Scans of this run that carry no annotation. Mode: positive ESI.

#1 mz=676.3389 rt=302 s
149.0645/27
163.0719/50
185.1152/25
245.0980/31
337.1039/565
344.1628/20
363.1728/20
365.1347/999
365.1852/38
366.1359/128

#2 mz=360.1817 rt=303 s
93.0731/53
105.0333/999
109.1000/87
141.0193/62
141.0760/54
148.0434/53
149.0099/51
149.0580/57
150.0168/50
163.0764/559
164.0806/144
174.0482/51
175.0823/51
331.2293/60

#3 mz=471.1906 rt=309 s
123.0817/101
125.0977/102
227.0576/317
227.1264/182
233.0756/230
245.0685/838
259.0963/147
261.1069/807
263.0781/999
281.0862/114
283.0843/160
301.0952/610
319.1046/246
471.1911/435

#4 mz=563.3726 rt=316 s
105.0294/47
137.0995/65
141.0885/49
149.0298/52
233.0765/59
261.1063/107
337.1058/243
351.2122/94
365.1420/68
387.2048/56
398.7913/50
507.2583/48
561.3187/80
563.3743/999

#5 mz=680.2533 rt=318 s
337.1038/517
338.1072/146
351.2096/44
353.2266/36
365.1339/999
366.1373/193

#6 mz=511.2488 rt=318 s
91.0788/83
169.1144/96
189.1134/107
227.1262/123
233.0769/163
235.0809/109
267.0998/101
267.1187/88
285.1137/147
341.1347/104
369.1584/100
387.2078/79
401.1278/88
511.2505/999

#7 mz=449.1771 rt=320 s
95.0771/65
99.0414/65
164.9183/66
181.0814/68
189.1098/125
223.0127/75
231.1071/98
233.0755/166
242.0619/65
259.1537/75
333.0912/538
416.1112/63
447.2858/104
449.1732/999

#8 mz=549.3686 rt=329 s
233.0773/142
261.1089/31
284.1743/27
335.1787/29
335.2181/30
337.1017/999
338.1049/250
339.1126/34
345.2225/31
359.1723/27
365.1255/29
528.2880/32
547.2776/29
549.3619/31

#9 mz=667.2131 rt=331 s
227.1429/26
337.1040/524
338.1045/100
353.0977/999
354.1030/151
355.1087/26
489.2095/20
549.2304/38
609.2499/84

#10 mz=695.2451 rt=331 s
137.0999/21
235.1375/27
337.1037/86
351.2117/21
353.0984/937
354.1010/132
355.1034/40
355.2871/25
365.1337/999
366.1389/116
367.1375/45
381.0964/34
385.1617/32

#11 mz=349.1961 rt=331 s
105.0333/318
109.0655/49
121.0289/999
149.0595/593
150.0613/44
153.0074/45
155.0853/46
165.0525/727
165.0946/55
197.0131/81
215.0200/90
221.1221/152
222.1288/46
223.1179/47

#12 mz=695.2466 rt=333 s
121.0984/41
148.1186/38
163.0759/69
218.1972/38
337.1031/53
353.0961/999
354.1017/290
365.1351/850
366.1358/260
367.1393/68
367.2494/42
377.1907/49
381.1835/47
693.4231/41

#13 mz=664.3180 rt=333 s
149.0583/40
157.1017/42
169.0998/73
227.1382/176
287.1631/40
337.1050/610
347.1865/43
348.1903/45
349.2000/36
351.2344/35
353.0993/999
354.1003/91
365.1290/35
407.1962/45

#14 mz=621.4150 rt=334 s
227.1291/79
307.0998/72
307.1518/78
309.2009/79
312.2336/56
337.1005/168
338.1074/80
353.1014/71
365.1332/64
371.1767/55
523.2065/76
619.3282/67
619.3888/79
621.4169/999

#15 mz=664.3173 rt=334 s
123.0716/48
165.0540/53
169.1001/52
185.1302/65
223.1400/49
227.1413/160
288.1712/68
335.1843/60
337.1045/298
347.1838/65
351.1789/55
353.0981/999
354.1038/97
365.1408/115

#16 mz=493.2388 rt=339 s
125.1301/53
163.0752/55
229.0928/65
233.0811/92
249.1084/129
271.0887/68
283.0759/54
286.0545/56
337.1054/80
367.0928/57
371.1817/65
430.7109/56
431.2074/60
493.2377/999

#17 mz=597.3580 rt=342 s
107.0836/108
238.9551/110
247.0990/117
335.1905/119
351.1700/132
351.2123/212
353.0960/320
353.1947/152
353.2205/202
355.1851/127
371.2299/162
474.1787/106
595.3480/147
597.3620/999

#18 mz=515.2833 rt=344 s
113.0607/78
119.0822/79
123.0799/84
137.0974/85
151.1164/105
153.0901/144
195.1073/76
207.1218/114
261.1103/102
267.1606/173
269.1343/999
270.1329/137
271.1404/74
277.1764/389

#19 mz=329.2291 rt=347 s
91.0543/55
92.0580/57
105.0330/599
107.0880/157
121.1048/53
139.1067/62
147.1201/55
148.0605/57
149.0588/999
190.9314/80
221.0654/56
225.0189/54
236.0867/52
251.0570/56

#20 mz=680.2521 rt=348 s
337.1033/511
338.1051/101
363.2114/23
365.1346/999
366.1404/231
367.1395/21

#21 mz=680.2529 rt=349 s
337.1035/480
338.1060/88
365.1340/999
366.1376/249

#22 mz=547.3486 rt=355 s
107.0876/37
125.0923/52
135.0774/50
137.0972/39
157.0877/34
171.0991/38
189.1113/145
227.1272/41
233.0789/250
261.1035/49
295.1910/47
337.1036/999
338.1071/144
545.3655/53

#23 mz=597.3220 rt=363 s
125.0957/84
211.0946/97
227.1075/65
285.1230/101
337.1021/191
366.1329/73
371.1947/77
409.2155/242
410.2125/143
423.2383/87
437.1781/64
437.2160/109
595.3401/449
597.3297/999

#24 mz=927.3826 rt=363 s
306.1869/43
333.2053/45
337.0992/72
470.2349/40
538.3243/49
611.2680/50
652.2088/42
807.3464/57
867.3600/211
868.3660/77
923.0157/259
924.0099/131
925.3624/44
927.3849/999

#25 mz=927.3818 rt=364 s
143.0342/25
177.0551/31
195.1016/45
368.2652/26
446.0071/30
471.2817/25
613.1404/29
659.7014/26
807.3332/40
867.3568/146
868.3687/42
923.0097/168
924.0134/90
927.3793/999

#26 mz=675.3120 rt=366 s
163.0737/225
189.1198/30
227.1327/32
335.2198/56
337.1003/354
338.1083/40
343.1513/34
363.1761/41
363.2109/36
365.1355/999
365.2281/32
437.1941/433
438.1929/184
453.1676/41

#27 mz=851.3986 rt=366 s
129.0665/96
133.0868/95
171.1167/132
197.0927/100
227.1217/131
279.1896/147
319.8448/96
337.1065/99
434.2028/98
437.1931/999
438.1883/188
485.2812/96
537.0954/109
808.0093/166

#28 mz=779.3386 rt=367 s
133.0614/129
177.0561/104
180.1118/112
207.0936/92
294.1492/93
337.1042/99
365.1175/120
365.1472/98
402.3067/89
415.2145/100
437.1898/999
438.1960/398
455.1318/92
469.2452/91

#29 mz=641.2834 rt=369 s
227.1257/510
263.0854/158
295.2236/112
301.0945/146
319.1056/125
337.1013/326
397.1508/113
415.1689/146
416.1733/131
453.1762/727
471.1850/515
581.2747/140
639.3344/127
641.2795/999

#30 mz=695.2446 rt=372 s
337.1036/151
338.1059/33
353.2177/24
381.1289/999
382.1317/218

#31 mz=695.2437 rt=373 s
166.0966/21
337.1038/245
338.1146/45
353.0741/59
353.2138/28
355.3104/21
365.1387/27
365.2007/33
381.0742/44
381.1300/999
381.2191/39
382.1331/364
383.1367/25
399.2168/30

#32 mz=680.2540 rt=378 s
337.1041/434
338.1075/74
365.1346/999
366.1386/210
367.1449/24

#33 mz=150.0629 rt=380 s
75.0726/32
77.0394/324
78.0424/99
91.0537/41
105.0331/999
106.0348/41
107.0378/82
134.0969/124
135.0988/41

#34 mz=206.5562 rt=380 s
105.0332/999
131.9760/40
147.9825/121
160.9901/336
161.9939/53
165.9897/87
179.0004/269
179.9913/45
184.0105/52
197.0104/693
198.0076/37
199.0483/134
200.0114/39
202.0136/246

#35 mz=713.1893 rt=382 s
149.0585/59
285.0653/35
337.1041/44
371.0742/59
389.0895/66
398.0619/25
399.0728/999
400.0771/177
401.0824/42
402.0543/35
411.0602/78
417.0854/740
418.0857/115
420.0616/58

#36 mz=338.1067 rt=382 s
105.0330/999
105.0982/152
108.0915/182
149.0562/261
150.0649/602
164.9876/183
197.0092/154
201.0078/176
215.0196/373
216.0251/162
230.0018/169
251.0779/169
321.1212/173
338.1021/646

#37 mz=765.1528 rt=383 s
337.1021/26
371.0767/35
389.0851/34
391.2440/25
451.0363/330
452.0365/75
453.0349/30
469.0457/999
470.0505/156
471.0409/43
669.3326/22

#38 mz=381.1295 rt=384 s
105.0347/334
106.0356/127
125.0607/79
145.0640/72
149.0584/999
181.0337/108
199.0453/318
200.0481/90
225.0605/93
226.0792/72
253.0618/72
319.2310/94
355.0917/98
381.1270/936

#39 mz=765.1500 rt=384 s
149.0582/25
337.1034/110
338.1067/25
371.0755/27
389.0891/28
451.0344/338
452.0421/66
453.0353/23
469.0461/999
470.0499/209
471.0423/47
669.3255/38

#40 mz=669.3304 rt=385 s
337.1026/210
338.1059/70
351.1237/72
352.1193/96
353.0794/999
354.0816/304
355.0785/166
355.2161/158
355.2783/106
371.2095/115
373.2254/847
374.2285/110
391.2391/377
669.3253/226

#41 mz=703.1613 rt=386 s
149.0573/90
215.0218/36
285.0605/44
337.1013/60
338.1068/23
389.0440/281
390.0425/41
391.0403/148
393.2580/64
407.0560/999
408.0591/178
409.0536/342
410.0569/39
425.0609/51

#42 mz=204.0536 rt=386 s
77.0393/284
79.0811/64
92.9992/72
105.0333/999
105.0902/62
147.9799/60
149.0621/108
157.1370/60
160.9898/419
165.9907/106
179.0011/404
183.0393/73
197.0117/713
202.0109/193

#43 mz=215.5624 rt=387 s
77.0409/50
105.0331/999
106.0374/80
139.0280/29
147.9813/99
160.9909/421
165.9899/58
179.0015/509
184.0058/94
189.0181/33
197.0109/590
199.1098/29
202.0155/90
203.0172/39

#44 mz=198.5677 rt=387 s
77.0374/145
102.0222/163
105.0341/999
117.9898/109
118.0218/117
119.0394/147
161.0228/109
163.0249/361
164.0270/234
173.0184/244
174.0376/120
181.0329/828
182.0345/109
183.0254/115

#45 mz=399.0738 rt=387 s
105.0330/764
119.0850/118
149.0597/486
179.0010/433
189.0381/121
197.0105/271
215.0205/999
216.0247/130
227.0544/101
232.9870/107
267.0514/236
325.2252/102
389.0888/146
399.0699/101

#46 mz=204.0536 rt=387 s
77.0403/207
105.0330/999
117.0051/93
147.9811/149
160.9910/347
165.9939/138
179.0028/172
179.0737/90
184.0031/249
197.0131/758
198.0222/107
199.0415/215
201.0379/80
202.0175/209

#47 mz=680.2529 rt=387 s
337.1029/457
338.1075/91
365.1351/999
365.2288/29
366.1383/215
367.1412/30

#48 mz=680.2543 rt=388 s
337.1029/483
338.1051/81
365.1341/999
366.1375/177
367.1404/46

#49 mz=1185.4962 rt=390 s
133.0668/31
145.0978/52
200.1332/32
322.1889/35
337.1040/165
430.9209/49
453.2791/37
504.2974/37
557.0939/33
563.2950/53
684.3476/48
868.2911/34
984.4379/42
1185.4929/999

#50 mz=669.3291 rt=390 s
247.0834/183
337.1031/278
338.1066/96
353.0776/378
355.2170/329
356.2200/105
371.2098/195
373.2234/999
374.2294/194
391.2346/719
392.2403/81
526.1780/78
539.2021/72
669.3259/248

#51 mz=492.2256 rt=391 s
105.0327/193
149.0621/159
261.1006/46
285.0553/63
326.6708/44
334.0941/999
334.1633/70
335.0916/110
336.0863/42
345.0715/53
389.0682/42
475.1062/91
489.2866/67
489.3545/44

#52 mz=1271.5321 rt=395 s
305.2077/41
332.1800/39
337.1112/101
337.2386/45
473.2598/37
644.0824/41
770.3829/45
829.4042/52
830.4290/41
949.4286/42
1036.3534/41
1068.0751/38
1268.5869/33
1271.5338/999

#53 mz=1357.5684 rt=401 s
169.0853/88
201.1240/56
239.1356/56
333.1337/54
337.1064/75
365.1453/85
735.3615/58
855.4460/56
916.4553/60
1105.0962/54
1120.3943/59
1201.6792/71
1353.6202/79
1357.5669/999

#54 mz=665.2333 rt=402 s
337.1034/706
338.1068/134
351.1190/999
352.1211/216
353.1244/24

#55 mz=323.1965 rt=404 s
95.0486/42
98.0708/37
98.9824/98
107.0845/33
109.0058/344
127.0169/46
136.9999/999
138.0029/31
138.0627/35
155.0094/158
161.1331/36
164.0275/35
175.0898/48
193.0897/46

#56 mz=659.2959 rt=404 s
133.0851/75
149.0602/224
163.0721/56
207.0963/41
247.2018/69
323.2032/46
331.1964/56
337.1068/247
338.1039/55
345.1800/999
346.1766/94
351.1144/101
365.1307/76
375.1562/37

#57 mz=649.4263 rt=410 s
133.0860/24
177.1112/41
291.2311/21
337.1041/999
338.1072/152
365.1339/107

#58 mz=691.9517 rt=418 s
131.0691/170
133.0850/999
165.0920/184
175.0999/166
177.1107/677
211.1342/200
221.1365/291
247.2047/519
265.1648/146
273.2182/161
291.2306/624
292.2350/172
337.1050/153
658.3828/171

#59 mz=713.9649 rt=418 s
131.0721/251
133.0865/762
177.1130/950
209.1154/274
221.1393/440
247.2033/285
265.1632/315
273.2202/266
291.2299/999
455.3717/273
680.3976/643
680.9034/254
683.4067/432
691.8810/247

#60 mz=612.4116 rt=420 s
89.0592/218
121.0639/170
133.0854/999
165.0894/284
175.0952/169
177.1114/767
209.1145/168
221.1369/277
247.2036/611
283.1751/185
291.2306/880
292.2342/173
407.2028/152
451.2306/194

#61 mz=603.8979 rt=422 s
89.0589/110
121.0660/92
133.0853/300
165.0895/95
177.1110/133
247.2039/166
261.1084/245
291.2302/250
292.2328/112
365.1337/999
366.1366/237
570.3307/99
570.8314/73
581.3196/79

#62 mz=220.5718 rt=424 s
77.0381/40
105.0334/913
106.0317/33
147.9845/60
160.9908/220
165.9926/33
179.0013/297
184.0003/146
197.0111/730
201.0355/48
202.0133/228
215.0212/999
216.0254/112
217.0279/38

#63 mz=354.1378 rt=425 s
105.0331/999
106.0379/70
163.0750/372
164.0770/38
181.0368/35
199.0443/140
200.0445/30
239.0774/31
281.1016/29
285.0546/26
303.0727/42
325.0880/39
343.0999/63
344.1047/26

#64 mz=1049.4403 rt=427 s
177.1055/23
365.1344/94
366.1355/24
580.3481/21
707.2920/999
707.3846/38
707.5365/31
708.2940/469
709.3028/162
710.3660/21
725.3088/190
726.3040/94
727.2852/44

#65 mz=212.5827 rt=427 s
77.0403/49
105.0347/459
106.0386/98
119.0435/56
121.0276/41
145.0753/41
149.0625/77
163.0252/53
173.0166/48
181.0320/144
199.0439/999
200.0441/131
201.0446/104
202.0456/40

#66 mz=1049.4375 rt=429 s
365.1344/50
707.2915/999
708.2928/535
709.2929/113
710.2962/27
725.2993/104
726.3106/67
727.3026/21

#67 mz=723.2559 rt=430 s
147.0792/32
163.1124/21
177.1086/24
291.2301/31
365.1351/165
366.1408/39
379.1557/32
381.1086/999
382.1109/255
383.1100/107
384.1094/30
705.4763/28
719.4970/22
721.4623/28

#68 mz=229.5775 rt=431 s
105.0329/559
106.0358/47
147.9846/36
149.0492/31
152.0235/31
160.9902/159
165.9930/35
179.0033/185
197.0108/307
202.0145/118
208.1114/32
214.9933/30
215.0220/999
216.0273/52

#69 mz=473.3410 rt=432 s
105.0381/22
121.0642/28
149.0941/22
160.9886/22
163.0279/18
177.0633/18
215.0237/18
223.0713/17
324.0893/18
345.1928/18
375.2055/21
417.1183/20
471.3290/21
473.3422/999

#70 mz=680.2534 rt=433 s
337.1026/352
337.2014/22
338.1061/77
341.2636/23
365.1341/999
366.1379/200
367.1391/32

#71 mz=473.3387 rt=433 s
87.0424/19
105.0364/22
133.0887/42
149.0531/19
163.0761/27
177.1318/20
209.1138/28
214.1697/21
251.0442/20
287.1534/27
340.2133/20
390.1154/20
420.2293/22
473.3425/999

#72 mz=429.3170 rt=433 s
77.0385/20
105.0701/22
137.0564/20
151.1102/18
154.0850/29
160.9990/22
184.0743/19
215.0190/21
307.1260/20
325.2695/22
357.2709/23
399.1102/31
412.3574/19
429.3161/999

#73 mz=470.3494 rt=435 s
89.0604/242
111.1174/265
133.0868/999
134.0887/351
177.1092/330
273.1934/204
283.1745/581
284.0953/191
320.1499/150
340.2164/153
438.2636/158
451.1786/169
451.3594/274
468.2613/251

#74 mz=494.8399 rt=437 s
89.0589/269
133.0854/999
144.0753/112
155.0997/142
177.1107/508
241.2113/137
283.1739/278
309.1907/126
332.1651/146
333.1974/121
413.2914/120
481.2480/132
492.2887/133
493.3117/232

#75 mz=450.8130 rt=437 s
89.0567/372
133.0864/999
133.1060/220
175.0971/187
199.1267/498
221.1393/239
233.0743/275
241.2164/414
283.1718/240
289.1693/195
331.1707/214
375.2021/212
437.2361/340
449.2858/245

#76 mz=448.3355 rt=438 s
105.0340/183
115.0391/191
128.1561/188
133.0854/524
134.0905/396
172.0753/190
177.1100/999
203.0865/198
221.1342/340
267.0489/172
285.0615/222
289.1596/243
333.1870/188
335.2305/265

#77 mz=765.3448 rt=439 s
365.1349/999
366.1379/202
367.1396/39
423.1977/454
424.1993/73

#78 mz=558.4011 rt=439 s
133.0843/353
149.0596/999
163.0753/985
177.1093/380
193.0846/217
221.1351/220
227.1256/220
257.2508/159
283.1721/187
333.1808/194
337.1067/230
365.1582/481
369.2323/201
371.2372/265

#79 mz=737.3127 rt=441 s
261.1085/52
337.1027/899
337.2020/50
338.1064/203
338.2090/35
341.2669/44
367.1388/46
371.2109/48
373.2238/38
381.1344/47
423.1965/999
424.1995/161
425.2101/68
735.4337/53

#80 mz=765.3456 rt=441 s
133.0855/52
242.2156/31
279.1573/40
337.1008/42
365.1348/999
366.1391/238
423.1977/397
423.2642/35
424.1939/90
451.2765/28
465.3002/36
471.1390/36
546.6062/30
763.4393/41

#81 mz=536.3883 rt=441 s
89.0614/150
133.0854/999
149.0589/132
177.1122/625
221.1350/163
241.2113/148
337.1996/233
353.2117/190
355.2141/294
357.2436/150
371.2121/143
373.2219/133
428.7716/158
439.2549/230

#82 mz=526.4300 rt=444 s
89.0581/122
104.1050/176
117.0869/65
133.0864/373
149.0587/149
177.1126/63
184.0718/999
185.0737/131
227.1217/91
233.0726/149
241.2131/62
327.1992/141
355.2112/59
524.3793/58

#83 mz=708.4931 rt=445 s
227.1255/14
365.1349/659
366.1383/144
367.1367/19
393.1700/15
705.4941/13
708.4931/999

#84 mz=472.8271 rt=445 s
89.0585/373
124.0813/99
133.0854/999
177.1116/527
178.1214/98
221.1357/264
232.1312/97
265.1644/112
289.1560/101
333.1907/206
375.1947/170
377.2125/158
378.2159/103
471.3258/136

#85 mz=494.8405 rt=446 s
89.0665/116
133.0859/999
166.0872/172
177.1129/536
178.1148/128
188.1027/137
221.1380/132
222.1495/176
239.1458/158
241.2136/289
265.1632/129
283.1740/243
287.1480/201
333.1866/185

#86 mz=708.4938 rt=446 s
244.1002/12
337.1051/12
365.1349/584
366.1386/127
367.1376/27
708.4934/999

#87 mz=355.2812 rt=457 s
95.0852/22
105.0251/28
105.0687/27
107.0838/39
190.9629/27
238.1233/27
259.1323/27
279.1628/23
292.9134/25
303.2143/26
321.2129/24
337.2321/26
339.2319/43
355.2808/999

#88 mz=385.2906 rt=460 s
119.0030/40
148.0524/26
150.1034/27
163.0258/29
168.1096/24
212.1581/32
213.0718/29
226.1216/26
233.0675/42
261.1158/28
275.1900/26
324.3213/30
369.1954/26
385.2903/999

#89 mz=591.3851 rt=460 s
89.0611/34
102.0684/29
199.1496/28
235.0387/27
337.1146/47
362.2340/29
365.1342/48
371.6722/37
488.7401/28
531.3868/34
535.2619/34
547.3479/55
589.3925/487
591.3857/999

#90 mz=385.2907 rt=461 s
93.0680/90
133.0625/95
149.0598/112
149.0938/181
160.1181/108
164.9316/89
205.0933/86
226.1690/81
233.0480/81
251.0764/108
267.1107/93
331.3428/87
344.1539/87
385.2912/999

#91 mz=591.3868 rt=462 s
149.0631/78
149.0985/48
175.1221/63
209.1199/76
259.0796/49
311.2781/49
337.0940/48
358.1523/51
373.2206/45
391.1747/49
547.3506/87
589.3990/999
589.4160/985
591.3868/917

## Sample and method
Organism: Homo sapiens
MS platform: maXis
Study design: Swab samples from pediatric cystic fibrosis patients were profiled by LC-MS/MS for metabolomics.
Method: maXis LC-MS/MS
Clinical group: pediatric cystic fibrosis
Dataset: Pediatric CF samples
MassIVE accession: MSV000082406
